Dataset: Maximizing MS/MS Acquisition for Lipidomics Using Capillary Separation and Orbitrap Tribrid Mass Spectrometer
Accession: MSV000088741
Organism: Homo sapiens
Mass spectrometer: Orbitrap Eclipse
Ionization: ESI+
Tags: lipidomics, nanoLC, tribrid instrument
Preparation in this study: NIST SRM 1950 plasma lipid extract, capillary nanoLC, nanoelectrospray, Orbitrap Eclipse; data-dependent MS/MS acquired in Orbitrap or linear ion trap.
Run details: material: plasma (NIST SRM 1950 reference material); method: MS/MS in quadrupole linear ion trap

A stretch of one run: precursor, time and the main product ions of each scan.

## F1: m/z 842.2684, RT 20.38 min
top, over 70%: [600.0101]
high, 30 to 70%: [95.0570 184.0130 286.2740 303.0630 584.7350 630.2151 670.4720 824.2020 842.2570]
mid, 10 to 30%: [195.1950 277.1110 308.1571 404.8241 504.0680 525.2820 553.7410 597.9050 609.6140 616.1430 632.1600 654.7380 656.1600 754.2560 768.6330 782.0391 806.2090 824.6221]

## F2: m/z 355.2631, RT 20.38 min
top, over 70%: [285.0171]
high, 30 to 70%: [73.0540 91.0540]
mid, 10 to 30%: [56.9680 66.9881 85.0331 95.1210 113.0191 269.0080 338.3710]
low, up to 10%: [69.0280 71.0470 74.9660 81.0550 82.9901 109.0171 111.0721 123.0790 131.1320 147.0510 149.0860 187.1100 201.2470 243.1020 299.1860 303.2230 321.3290 337.3080]

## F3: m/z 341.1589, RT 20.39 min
top, over 70%: [73.0321 98.9850]
high, 30 to 70%: [91.0331 324.9670]
mid, 10 to 30%: [54.9921 57.0451 68.9271 81.0490 83.0961 85.1001 95.0970 97.0870 109.1260 123.1401]
low, up to 10%: [66.9870 72.0540 75.0301 84.0391 96.0810 98.0291 111.1100 148.9781 201.0800 225.1051 284.1680 285.2250 323.2180 324.2780]

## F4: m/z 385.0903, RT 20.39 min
top, over 70%: [225.0710]
high, 30 to 70%: [221.1001 239.0211]
mid, 10 to 30%: [57.0091 71.0340 73.0210 91.0380 95.1010 99.0420 111.0291 149.0361 167.0460 227.0211 295.0880 299.0041 356.7770]
low, up to 10%: [69.0430 72.0460 83.0601 85.0591 96.1030 101.0581 102.0100 109.1240 110.1230 115.0430 129.0140 143.0510]

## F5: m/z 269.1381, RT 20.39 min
top, over 70%: [98.9840]
high, 30 to 70%: [56.9720 100.0750]
mid, 10 to 30%: [55.9431 69.0731 85.0451 109.1460 158.1290]
low, up to 10%: [45.9000 57.9310 70.0050 72.0591 80.9420 83.0200 88.1130 97.0630 106.9951 128.9920 141.9631 143.0111 147.0551 153.9370 163.1640 167.9700 171.9841 200.0891 214.0631 228.0481]

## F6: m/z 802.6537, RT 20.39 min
top, over 70%: [465.2510]
mid, 10 to 30%: [184.0291 383.3351]
low, up to 10%: [180.9880 184.9830 360.3630 405.2730 466.0930]

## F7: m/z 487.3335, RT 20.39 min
top, over 70%: [375.2360 431.2591]
mid, 10 to 30%: [157.0891 319.1680 346.3221]
low, up to 10%: [56.9390 61.9460 68.9700 95.0770 111.0950 121.0911 132.8880 139.0620 263.1400 315.2881 323.2961 362.3620 469.3740 469.6960]

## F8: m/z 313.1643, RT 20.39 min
top, over 70%: [91.0461]
high, 30 to 70%: [149.0641]
low, up to 10%: [54.9460 56.9921 71.0860 73.0510 99.0291 223.0791 225.0571 227.0240 241.1310]

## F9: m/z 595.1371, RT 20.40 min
top, over 70%: [299.0630]
high, 30 to 70%: [355.0821]
mid, 10 to 30%: [222.9901 281.0450 284.9980]
low, up to 10%: [72.9631 91.0981 120.9750 184.0300 209.1521 224.9790 265.2260 266.9620 283.0471 297.1251 298.1690 354.6740 355.6941 373.1060 386.6920 387.0770 409.0600 429.0951 483.6660 524.8881 539.2540 577.3470]

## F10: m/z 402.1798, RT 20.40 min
top, over 70%: [226.9870 297.0920]
high, 30 to 70%: [98.9870 223.1241 225.0660 238.9460 241.0470 301.0720]
mid, 10 to 30%: [91.0361 99.9860 101.0910 148.8761 167.0830 168.9480 221.0840 222.1230 225.7920 226.1281 228.9380 240.0260 295.0291 315.0630 348.0531]
low, up to 10%: [123.1600 151.0100 295.3440 299.1930 313.0780]

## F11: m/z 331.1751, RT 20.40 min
top, over 70%: [275.0740]
high, 30 to 70%: [99.0321]
mid, 10 to 30%: [56.9901]
low, up to 10%: [54.9460 72.9040 81.0221 83.1010 91.0251 94.9420 107.0521 108.0550 121.1180 123.1351 133.0940 135.1760 149.0440 161.0741 163.0390 164.9891 174.9720 177.0680 180.8930 191.0850 198.9880 201.1461 228.8820 257.1930 271.0771]

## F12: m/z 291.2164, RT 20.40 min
top, over 70%: [56.9390 120.9410]
high, 30 to 70%: [58.9400 71.0771 81.0210 109.0651 197.1350]
mid, 10 to 30%: [68.9330 84.9770 95.0510 97.0201 104.9981 106.9740 111.0430 133.0840 134.9940 137.0461 150.9540 156.9070 160.9980 179.0040 213.1180 215.0970 231.2870 248.1500 249.1520 255.2310 273.0860]

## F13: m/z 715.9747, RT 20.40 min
top, over 70%: [383.7841 425.9081 509.9800 577.9630]
high, 30 to 70%: [398.8570 467.8811 482.9070 514.0551 541.9330 605.0681]
mid, 10 to 30%: [355.3680 355.8270 382.6980 399.9810 424.9120 425.4850 466.8270 471.7291 513.6541 514.8340 535.7510 563.0860 563.7560 590.9910]
low, up to 10%: [354.6861 371.0140 468.3780 512.7831]

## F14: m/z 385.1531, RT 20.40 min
top, over 70%: [275.0840 331.1440]
mid, 10 to 30%: [56.9790 225.1040 227.0181]
low, up to 10%: [73.0321 85.0240 91.0410 148.9861 150.9900 161.8960 167.0600 168.9421 221.1410 222.0161 223.0870 226.0220 228.9670 238.7900 239.1700 240.0920 241.0871 245.9890 297.1341 299.0210 301.0260 314.9460 358.6600]

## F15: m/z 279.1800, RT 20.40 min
top, over 70%: [149.0070]
mid, 10 to 30%: [57.0550]
low, up to 10%: [54.9451 58.9290 67.0140 69.0421 71.0260 81.1020 83.0850 87.0451 93.1170 95.1301 97.0370 106.9980 111.1061 121.1440 123.0830 135.0601 167.0580 261.2831]

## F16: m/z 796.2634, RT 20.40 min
top, over 70%: [184.0600]
mid, 10 to 30%: [613.5690]
low, up to 10%: [85.0451 86.0290 112.1330 128.0190 128.8241 168.0470 177.1501 338.2720 364.2570 396.2100 401.1011 402.4051 403.1050 415.3541 459.2300 480.3180 546.9220 570.5800 579.0911 614.1360 664.1450 705.9650 736.5110 737.3840 754.0911 778.6540]

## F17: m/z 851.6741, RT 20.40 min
top, over 70%: [184.0280]
high, 30 to 70%: [458.3900]
mid, 10 to 30%: [368.3810 369.1720 433.3361 434.4150 442.1950 457.3460 459.3260 514.2850 515.3650]
low, up to 10%: [166.9240 202.1630 311.2860 401.3470 402.0480 403.3980 441.3600 458.9700 466.1850 513.4250 529.2241 608.6191 652.8310 669.4440 692.0771 749.4150 758.1400]

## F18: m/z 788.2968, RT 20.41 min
top, over 70%: [310.2661]
mid, 10 to 30%: [141.1510 267.3091]
low, up to 10%: [81.0350 87.0750 97.1030 109.1091 111.1431 123.1590 125.1221 137.1020 151.0750 169.1440 170.1951 184.1190 249.2630 266.2620 292.3051]

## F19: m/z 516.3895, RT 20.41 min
top, over 70%: [74.0370]
mid, 10 to 30%: [102.1011 443.2430]
low, up to 10%: [55.9741 85.0720 119.0941 133.0871 387.2290 403.1631 404.1550 459.1971 460.3420 498.5760 499.4560]

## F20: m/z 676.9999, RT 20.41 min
top, over 70%: [338.4210 339.3540]
high, 30 to 70%: [321.3850 322.3810]
mid, 10 to 30%: [95.1021 303.3580 304.3621]
low, up to 10%: [67.0380 81.1001 114.1200 121.1581 125.1320 135.1320 137.1171 139.1541 142.1290 149.1160 153.1170 156.1550 163.1850 170.2040 177.2050 184.1891 198.1700 212.2460 240.2870 254.2760 268.3040]

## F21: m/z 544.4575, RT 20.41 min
top, over 70%: [102.1031]
high, 30 to 70%: [184.0741]
low, up to 10%: [57.0030 60.0610 86.0680 95.1201 100.0670 157.0621 202.9911 258.1351 285.0191 442.1990 443.4021 457.3090 485.3320 488.2721 509.3910 513.3590 526.3251]

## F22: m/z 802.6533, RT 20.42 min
top, over 70%: [184.1030 466.4510 467.4640]
high, 30 to 70%: [465.3710]
low, up to 10%: [86.0011 111.0230 125.1180 185.1951 222.0860 224.1220 228.0591 282.2070 360.4351 361.4001 383.4390 384.3810 385.2251 405.2000 406.4080 414.2320 464.9960 467.1021 468.6790 489.2530 548.4070 621.6250 660.4820 786.7291]

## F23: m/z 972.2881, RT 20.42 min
top, over 70%: [511.0040 756.1010]
high, 30 to 70%: [356.9170 385.0001 398.7350 400.9221 426.8120 441.0230 442.8690 468.8871 483.8501 484.7460 514.7271 526.9481 552.9821 696.0730 738.1630]
mid, 10 to 30%: [355.8870 425.9700 441.9621 469.2940 499.5531 525.8330 630.0780 636.1320 677.9830 698.0910 714.0270]

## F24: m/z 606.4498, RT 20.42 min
top, over 70%: [184.1541]
mid, 10 to 30%: [588.4501]
low, up to 10%: [85.0641 86.0540 109.0530 122.8890 128.0501 139.0300 258.0320 260.9671 269.0780 423.4590 465.5070 571.4590]

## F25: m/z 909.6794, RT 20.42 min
top, over 70%: [467.2720]
high, 30 to 70%: [465.3000 466.1560]
mid, 10 to 30%: [181.0190 191.0470 382.7641 389.2851 405.3760 441.3701 467.6891 597.8940 601.2490 640.4921 740.0341 747.8020 749.5460 777.3400 867.8040]
low, up to 10%: [135.0820 183.8670 361.2421 512.4440 602.5550 624.8630 631.5170 653.4460 657.4550 722.0541]

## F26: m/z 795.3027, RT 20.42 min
top, over 70%: [85.0750 127.9651 184.1410]
high, 30 to 70%: [163.0680 239.1210 428.7250 525.0030 612.5681]
mid, 10 to 30%: [164.9440 266.0620 280.1620 423.9051 441.7470 456.3330 458.1750 474.0110 490.4480 588.3781 592.5740 612.8970 665.7980 683.6760 732.3670 735.2830 735.6390 736.4060 736.8240 738.4700]

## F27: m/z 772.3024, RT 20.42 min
top, over 70%: [490.0010]
high, 30 to 70%: [184.0260 268.2800]
mid, 10 to 30%: [69.0870 83.0720 216.0280 221.0680 225.0390 239.0250 294.3270 533.9761]
low, up to 10%: [70.9491 73.9890 85.0780 111.0860 125.1660 126.0000 149.0830 166.9980 184.9700 294.9870 298.9371 369.0340 534.4521 589.4991 604.0850 618.2180 728.2601]

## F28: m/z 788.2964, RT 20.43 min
top, over 70%: [311.3000]
high, 30 to 70%: [310.2860]
mid, 10 to 30%: [81.0490 141.0690 267.2650]
low, up to 10%: [69.0460 71.0670 82.0931 83.0711 85.0100 95.1271 97.1291 98.1190 109.0871 110.1060 111.1270 112.0890 123.0480 124.0510 137.1790 142.0410 170.1990 184.1020 185.1651 249.3141 250.2451 292.2610 293.2061]

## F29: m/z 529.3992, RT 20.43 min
top, over 70%: [104.1360 184.0831]
high, 30 to 70%: [529.4070]
mid, 10 to 30%: [287.3410 511.4320]
low, up to 10%: [59.9901 86.0650 102.1320 124.9891 258.1121 286.2021 346.3680 417.1421 473.2820]

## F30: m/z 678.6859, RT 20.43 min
top, over 70%: [339.3290 340.3070]
high, 30 to 70%: [322.3410 338.4060 341.3340]
mid, 10 to 30%: [95.0510 97.1080 111.1031 184.0780 304.3370 305.3820 323.3481]
low, up to 10%: [69.0310 69.9901 70.9911 81.0510 85.0281 98.0720 109.1370 110.1410 112.1000 114.0701 121.0510 135.1600 149.1180 303.2850 321.3701 324.3750]

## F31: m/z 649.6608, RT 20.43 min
top, over 70%: [312.3661]
high, 30 to 70%: [338.3860]
mid, 10 to 30%: [321.3140]
low, up to 10%: [68.9870 70.9960 81.0370 95.0610 97.1131 100.0551 109.0650 114.0380 121.0900 123.0640 125.0660 128.0410 135.1411 149.1680 156.1170 163.1591 165.1810 177.1491 183.9470 226.1801 303.3570]

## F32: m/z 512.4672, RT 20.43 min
top, over 70%: [85.0421]
mid, 10 to 30%: [59.9501 453.4051]
low, up to 10%: [71.0651 80.9950 95.0710 109.0301 123.1480 133.1011 144.1310 400.1210 456.2570]

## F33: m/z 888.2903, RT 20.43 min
top, over 70%: [310.2910]
mid, 10 to 30%: [81.0650 83.0441 95.1220 97.0360 109.1480 249.2440]
low, up to 10%: [111.0380 123.1131 137.0690 151.0350 165.0850 179.1030 185.2170 266.1801 267.2501 268.2491 282.3050 292.2380 310.9850]

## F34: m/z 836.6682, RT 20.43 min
top, over 70%: [387.2770 443.3191]
high, 30 to 70%: [499.3860]
mid, 10 to 30%: [184.0340]
low, up to 10%: [104.0520 147.0660 200.9050 275.2701 291.3190 331.0850 331.4130 403.8971 444.1620 446.0610 468.2540 504.4620 508.2791 653.6910 770.1980]

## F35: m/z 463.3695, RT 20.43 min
top, over 70%: [386.3160]
high, 30 to 70%: [158.9810 160.0160 160.9530]
mid, 10 to 30%: [162.0681 359.0400 360.0040 384.3701 385.3610 430.1230]
low, up to 10%: [56.9930 70.9430 72.0190 72.9431 83.0960 85.0190 91.0431 95.0790 96.1150 97.0280 109.0800 125.1131 127.1151 149.0201 167.0050 268.2030 407.3170 445.3121]

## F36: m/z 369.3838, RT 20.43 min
top, over 70%: [149.0441 166.9841 298.9690]
mid, 10 to 30%: [281.0740 327.1060]
low, up to 10%: [57.0550 69.0031 70.9940 72.9901 80.9040 83.0011 91.0551 95.0301 97.0400 101.1040 102.0980 109.1480 123.1090 135.0610 147.0870 224.9880 283.0421 285.0670 300.7170 312.3640 313.2271 338.3550 355.6880]

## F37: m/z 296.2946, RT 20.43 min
top, over 70%: [226.0611]
high, 30 to 70%: [56.9701 69.0240 83.0930 95.1100 97.0611 111.0831 225.0890 261.1820]
mid, 10 to 30%: [55.0071 71.1011 73.0720 81.0780 85.1101 86.0570 91.0591 100.0360 107.1021 109.0841 114.0971 121.0450 125.0970 128.1151 135.0710 149.0960 163.1910 228.0820 279.2401]

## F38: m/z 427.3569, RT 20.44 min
top, over 70%: [203.1390 204.0540 359.0190]
high, 30 to 70%: [139.0890 165.0500 166.0850 166.9991 205.1160]
mid, 10 to 30%: [57.0000 68.9710 71.0200 73.0081 83.0631 91.0450 99.0941 121.0421 133.0960 140.1090 141.1670 149.0320 185.0360 186.1060 340.8900 411.2840]
low, up to 10%: [97.0030 123.1671 177.1080 193.0321]

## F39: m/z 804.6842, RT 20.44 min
top, over 70%: [184.0401]
high, 30 to 70%: [466.4030 467.3540]
mid, 10 to 30%: [465.3670]
low, up to 10%: [86.0620 88.9571 95.1241 113.0550 185.1581 202.1091 222.0840 260.1051 282.2180 351.9870 366.2300 368.0800 383.2500 385.1821 406.0630 406.5010 407.3891 414.2650 424.2511 428.1190 429.9810 519.2470 621.5391 650.3871]

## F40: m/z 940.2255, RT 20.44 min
top, over 70%: [511.8070 538.9290 620.8850]
high, 30 to 70%: [384.6530 412.7460 469.8240 496.7971]
mid, 10 to 30%: [356.9490 385.1430 400.8330 411.7971 426.8060 427.4710 427.7960 428.1510 454.5460 454.8690 470.9321 484.9450 495.8280 512.2820 512.8480 525.8190 527.7440 541.8071 554.8110 578.9370 756.2941]

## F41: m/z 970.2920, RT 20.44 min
top, over 70%: [354.7430 508.8441]
high, 30 to 70%: [382.9201 397.7340 424.7751 651.9821 736.3260 754.2930]
mid, 10 to 30%: [394.8540 397.0100 418.9240 424.2210 466.5710 466.9820 481.6671 535.7720 606.9680 611.9100 628.0280 628.5970 664.2430 670.1421 694.5740 710.4340 718.2110 749.5160 784.4910 910.4321]

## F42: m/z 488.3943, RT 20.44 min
top, over 70%: [432.3880]
mid, 10 to 30%: [376.1511 431.3400]
low, up to 10%: [56.8940 69.0300 70.9711 74.0050 88.0331 92.9610 109.1300 119.1000 123.1590 126.8700 133.0520 135.0630 139.1441 157.0700 165.1640 319.0381 320.0480 327.2281 345.8951 347.3720 375.0891 390.4641 431.9041 453.3150 470.3680]

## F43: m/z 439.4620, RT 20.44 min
top, over 70%: [102.1210]
mid, 10 to 30%: [383.2831]
low, up to 10%: [56.9531 67.0080 70.9910 81.0030 83.0580 95.0631 97.1330 124.9450 154.9461 225.2751 240.2480 271.1330 271.7041 327.1241 341.2661 354.9490 355.3930 357.2841 369.8210 379.1960 397.9050 403.1560 403.6691 421.3200]

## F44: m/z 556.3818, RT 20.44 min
top, over 70%: [338.3300]
high, 30 to 70%: [303.3080 321.3090]
mid, 10 to 30%: [83.1061 97.0900 111.0760 114.1360]
low, up to 10%: [69.0250 71.0630 81.0260 85.0520 88.9940 95.0610 100.0500 121.1231 123.1060 124.0401 125.1100 133.0910 135.0810 142.0610 149.1160 163.1120 184.0980 242.1270 274.0741 283.2831 500.2440]

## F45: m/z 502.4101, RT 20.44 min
top, over 70%: [60.0150]
high, 30 to 70%: [87.9560 390.2710 446.3370]
mid, 10 to 30%: [89.0910 119.1180 133.1750 158.9480 308.2931 333.0911 361.3040 389.2350 445.2110]
low, up to 10%: [66.9690 73.9790 85.0930 102.1090 112.9600 121.1181 147.0401 164.9160 183.8161 291.1111 334.1300 361.7660 382.1380 440.3021 467.1841]

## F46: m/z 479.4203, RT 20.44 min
top, over 70%: [142.0070 421.3200]
high, 30 to 70%: [143.0440]
mid, 10 to 30%: [88.0350 144.1590]
low, up to 10%: [54.9560 80.9761 83.0470 85.0340 89.0390 89.9641 95.0660 123.1580 149.1110 223.0280 270.2731 284.7891 298.8510 323.1040 339.1870 340.3750 365.0280 365.3870 367.2601 407.3730 425.3190 445.4030 463.4371]

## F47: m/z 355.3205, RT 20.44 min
top, over 70%: [283.2320]
high, 30 to 70%: [66.9641 286.0001 339.3420]
mid, 10 to 30%: [55.9150 57.0190 71.0770 73.0240 85.0670 90.9481 95.0160 97.0890 100.0650 113.1261 285.0860 304.2820 322.4011]
low, up to 10%: [68.0680 69.0201 73.9750 81.0491 83.0750 86.0381 92.0630 111.0710 114.0410 118.0440 269.7940]

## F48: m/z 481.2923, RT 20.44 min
top, over 70%: [103.9940 422.3411]
high, 30 to 70%: [89.0540 141.9861 184.0980]
mid, 10 to 30%: [56.9340 81.0220 82.9771 86.0581 88.0270 97.0521 123.1590 133.0910 143.0630 143.8600 144.1670 162.9800 177.0231 216.1030 283.1160 340.2740 341.1850 436.0921 447.3850 464.4011]
low, up to 10%: [111.0960 199.0261 226.0210]

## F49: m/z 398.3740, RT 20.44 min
top, over 70%: [338.3150]
high, 30 to 70%: [56.9950 60.0090 71.0461 82.9740 85.0331 95.0740 111.1311 128.0101 321.3440]
mid, 10 to 30%: [60.9720 66.9350 69.0780 81.0311 100.0990 100.9580 109.1001 113.0690 114.1430 121.1461 123.1420 135.0670 149.0560 162.9800 303.2301 339.2520 356.3990 356.7960]

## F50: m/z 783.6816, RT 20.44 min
top, over 70%: [184.0860 368.3741 466.4350 594.5360]
high, 30 to 70%: [299.1450]
mid, 10 to 30%: [144.0530 185.0740 312.1130 338.3761 523.4200 650.5650]
low, up to 10%: [83.0221 86.0560 97.0661 123.0891 124.1501 242.2030 263.1600 322.3110 323.2461 341.3200 365.2940 368.9921 424.1940 441.3730 494.4211 694.5950 720.6240]

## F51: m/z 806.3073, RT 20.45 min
top, over 70%: [184.0670]
high, 30 to 70%: [81.0461 123.1200 489.9700]
mid, 10 to 30%: [165.9780]
low, up to 10%: [70.9120 73.9890 79.0551 83.0460 84.0300 85.0611 85.9990 95.0041 97.0640 98.0440 109.0601 121.1330 128.1360 137.1390 154.0220 155.1630 156.1881 202.1120 267.1741 533.9871 588.1151 623.5240 772.2520]
